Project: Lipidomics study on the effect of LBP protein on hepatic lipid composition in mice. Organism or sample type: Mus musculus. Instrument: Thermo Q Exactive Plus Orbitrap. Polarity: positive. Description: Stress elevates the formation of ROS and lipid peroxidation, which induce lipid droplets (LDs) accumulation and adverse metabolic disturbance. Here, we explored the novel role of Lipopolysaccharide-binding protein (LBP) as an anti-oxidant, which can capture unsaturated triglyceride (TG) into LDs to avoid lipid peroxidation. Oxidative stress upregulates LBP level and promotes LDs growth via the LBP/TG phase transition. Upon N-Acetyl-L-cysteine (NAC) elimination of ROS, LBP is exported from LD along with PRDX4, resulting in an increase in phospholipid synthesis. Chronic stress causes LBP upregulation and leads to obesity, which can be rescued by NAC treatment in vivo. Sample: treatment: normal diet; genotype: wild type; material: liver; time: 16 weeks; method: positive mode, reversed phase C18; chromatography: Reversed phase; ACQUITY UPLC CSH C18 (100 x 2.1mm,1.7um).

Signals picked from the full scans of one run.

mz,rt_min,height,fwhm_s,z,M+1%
331.0035,8.09,5.6e4,347,-,-
814.5392,8.11,1.4e5,7,1,51
878.8157,8.13,9.2e5,4,-,-
850.2547,8.13,9.1e5,6,1,86
850.7878,8.13,6.5e5,6,-,-
810.5319,8.13,6.3e5,11,1,53
853.8074,8.13,5.7e5,7,-,-
881.7599,8.13,5.6e5,4,-,-
879.7445,8.13,4.4e5,6,-,-
897.7325,8.13,2.3e5,6,-,-
883.7713,8.13,2.1e5,6,-,-
895.7168,8.13,1.7e5,6,-,-
496.4229,8.13,1.1e5,47,-,-
512.4179,8.13,1.0e5,11,-,-
350.2555,8.13,7.5e4,52,-,-
344.2291,8.13,7.4e4,40,-,-
369.2649,8.13,6.7e4,244,-,-
203.0922,8.13,5.1e4,91,-,-
883.5341,8.16,9.1e5,7,1,57
846.5271,8.16,7.1e5,8,1,42
861.5526,8.16,6.8e5,7,1,47
794.5131,8.16,6.2e5,7,1,42
856.5880,8.16,4.1e5,9,1,53
384.3357,8.16,1.9e5,244,-,-
832.5157,8.16,1.9e5,11,1,33
899.4980,8.16,1.9e5,7,-,-
840.5094,8.16,1.6e5,7,1,62
914.5141,8.16,1.6e5,10,1,64
908.4955,8.16,1.5e5,7,-,-
906.6091,8.16,1.4e5,6,-,-
836.4967,8.16,1.4e5,6,-,-
815.6074,8.16,1.4e5,11,-,-
397.7555,8.16,1.3e5,7,-,-
814.6093,8.16,1.2e5,7,-,-
898.4870,8.16,1.1e5,11,-,-
225.2223,8.16,7.8e4,151,-,-
973.5029,8.16,7.6e4,6,-,-
408.3701,8.16,7.1e4,38,-,-
476.3084,8.16,7.1e4,42,-,-
312.2540,8.16,7.0e4,52,-,-
295.2644,8.16,6.8e4,351,-,-
327.2904,8.16,5.9e4,29,-,-
905.5178,8.18,3.5e5,7,1,51
474.3810,8.18,9.5e4,53,-,-
233.1544,8.18,7.8e4,8,-,-
251.1650,8.18,7.5e4,52,-,-
503.4156,8.18,6.8e4,50,-,-
328.2580,8.18,6.7e4,21,-,-
246.2437,8.18,6.6e4,64,-,-
502.3764,8.18,6.5e4,91,-,-
236.1685,8.18,6.4e4,54,-,-
216.9236,8.18,6.4e4,43,-,-
434.8541,8.18,5.7e4,38,-,-
285.1706,8.18,5.6e4,63,-,-
271.1549,8.18,5.6e4,88,-,-
272.1504,8.18,5.2e4,173,-,-
299.1500,8.18,4.9e4,11,-,-
689.5627,8.21,6.2e5,7,1,31
896.5432,8.21,4.3e5,7,1,71
844.5279,8.21,4.2e5,6,1,60
201.6398,8.21,2.6e5,6,-,-
201.6458,8.21,1.6e5,6,-,-
201.8909,8.21,1.5e5,6,-,-
468.3915,8.21,1.3e5,15,-,-
760.2243,8.21,1.0e5,117,-,-
890.5251,8.21,9.7e4,6,-,-
614.4870,8.21,8.9e4,61,-,-
341.2335,8.21,8.0e4,83,-,-
223.0973,8.21,8.0e4,27,-,-
540.4494,8.21,7.9e4,90,-,-
600.4711,8.21,7.2e4,18,-,-
854.4939,8.21,6.7e4,14,-,-
334.2962,8.21,6.5e4,65,-,-
252.2049,8.21,6.4e4,105,-,-
394.3541,8.21,6.4e4,69,-,-
383.3180,8.21,6.3e4,35,-,-
449.3620,8.21,5.9e4,78,-,-
205.1232,8.21,5.5e4,22,-,-
532.3867,8.21,5.4e4,46,-,-
351.2546,8.21,5.3e4,46,-,-
818.5725,8.23,5.4e5,8,1,55
870.5261,8.23,2.3e5,5,-,-
301.5483,8.23,1.9e5,7,-,-
818.5130,8.23,1.4e5,5,-,-
380.2153,8.23,9.6e4,87,-,-
887.5169,8.23,9.4e4,6,-,-
388.2555,8.23,8.3e4,61,-,-
239.1287,8.23,7.2e4,58,-,-
312.2262,8.23,6.1e4,71,-,-
225.1130,8.23,4.8e4,29,-,-
832.5884,8.25,3.0e5,8,1,53
253.2537,8.25,9.1e4,390,-,-
446.3492,8.25,7.0e4,28,-,-
876.8038,8.27,5.3e5,7,1,59
760.4892,8.27,5.1e5,7,1,52
881.7593,8.27,3.9e5,7,1,59
879.7441,8.27,2.8e5,4,-,-
852.8040,8.27,2.8e5,4,-,-
875.7927,8.27,2.3e5,5,-,-
880.8342,8.27,2.2e5,4,1,61
903.8225,8.27,1.8e5,15,-,-
824.7727,8.27,1.6e5,5,-,-
265.0045,8.27,6.5e4,25,-,-
440.8715,8.30,6.1e4,22,-,-
762.5098,8.32,2.7e5,7,1,50
764.5483,8.34,6.7e5,7,1,52
575.5057,8.34,6.6e5,7,1,38
769.5025,8.34,3.6e5,7,1,50
791.4843,8.34,1.9e5,6,-,-
747.5202,8.34,1.7e5,7,-,-
295.9576,8.34,1.1e5,220,-,-
488.3606,8.34,5.2e4,21,-,-
883.5347,8.37,8.0e5,7,1,54
809.5774,8.37,6.4e5,7,1,24
861.5520,8.37,4.9e5,6,1,52
905.5166,8.37,3.4e5,7,1,50
906.6060,8.37,1.3e5,11,1,48
219.1754,8.37,9.7e4,258,-,-
973.5036,8.37,7.4e4,6,-,-
294.8668,8.37,5.0e4,10,-,-
872.5420,8.39,7.9e5,7,1,50
718.5425,8.39,2.2e5,6,-,-
940.5301,8.39,1.9e5,7,-,-
862.5127,8.39,1.6e5,7,1,59
924.5064,8.39,1.3e5,6,-,-
301.5447,8.39,1.3e5,11,-,-
805.0558,8.39,1.2e5,6,-,-
410.7635,8.39,1.1e5,6,-,-
231.1239,8.39,1.1e5,390,-,-
366.8664,8.39,9.0e4,24,-,-
272.9453,8.39,7.2e4,21,-,-
490.3759,8.39,5.5e4,84,-,-
820.5288,8.41,4.5e5,7,1,57
750.5101,8.41,3.3e5,7,1,47
866.5256,8.41,1.8e5,6,1,54
874.7885,8.41,1.7e5,7,-,-
934.5129,8.41,1.6e5,6,-,-
880.8343,8.41,1.4e5,11,-,-
841.6240,8.41,1.1e5,7,-,-
889.5303,8.41,1.1e5,7,-,-
902.5212,8.41,1.1e5,6,-,-
840.6258,8.41,1.1e5,6,-,-
460.3653,8.41,8.4e4,185,-,-
551.5055,8.41,6.7e4,25,-,-
263.2015,8.41,6.6e4,25,-,-
546.4025,8.41,6.6e4,184,-,-
416.3750,8.41,6.2e4,17,-,-
209.0817,8.41,5.8e4,52,-,-
323.2229,8.41,5.3e4,20,-,-
1002.5037,8.41,5.3e4,7,-,-
429.2422,8.41,5.2e4,21,-,-
613.5630,8.41,5.2e4,22,-,-
832.2436,8.41,4.9e4,18,-,-
719.5746,8.43,2.2e5,7,-,-
790.5350,8.43,1.4e5,7,-,-
211.1701,8.43,6.9e4,68,-,-
331.0033,8.43,5.6e4,26,-,-
911.5022,8.43,5.3e4,6,-,-
298.2750,8.43,5.2e4,20,-,-
890.5790,8.46,6.6e5,7,1,59
904.5950,8.46,5.4e5,8,1,54
810.5325,8.46,4.9e5,11,1,44
613.5223,8.46,4.1e5,7,-,-
895.5347,8.46,3.4e5,7,1,57
627.5381,8.46,3.3e5,7,-,-
887.5685,8.46,1.9e5,6,1,41
814.5415,8.46,8.8e4,6,-,-
832.5887,8.48,1.0e6,7,1,51
452.5210,8.48,3.0e5,7,1,34
736.4924,8.48,2.8e5,6,1,45
909.5498,8.48,2.6e5,8,1,65
854.5705,8.48,1.7e5,7,-,-
931.5334,8.48,1.2e5,8,-,-
366.1996,8.48,7.5e4,79,-,-
302.3065,8.48,5.7e4,20,-,-
786.5062,8.51,3.9e5,7,1,55
808.4860,8.51,1.6e5,6,1,47
586.5432,8.51,8.4e4,117,-,-
833.5199,8.51,5.7e4,11,-,-
858.5921,8.53,8.9e4,6,-,-
328.2582,8.53,5.7e4,11,-,-
489.4001,8.53,5.2e4,10,-,-
794.5731,8.55,9.4e5,11,1,48
760.4915,8.55,2.7e5,7,1,53
776.5256,8.55,1.8e5,7,1,54
916.5941,8.55,7.2e4,6,-,-
226.9525,8.58,3.4e5,196,-,-
876.8045,8.58,2.3e5,6,1,68
874.7892,8.58,1.5e5,10,-,-
848.7742,8.58,5.6e4,7,-,-
520.3369,8.58,4.9e4,21,-,-
424.8984,8.60,1.1e5,43,-,-
628.5544,8.62,5.9e4,8,-,-
766.5382,8.65,7.5e5,10,1,45
886.5129,8.69,8.3e5,7,1,43
825.5445,8.69,8.2e5,5,-,-
850.6094,8.69,8.0e5,7,-,-
865.6215,8.69,7.3e5,8,1,47
422.7633,8.69,7.0e5,7,2,61
964.5286,8.69,6.3e5,7,1,92
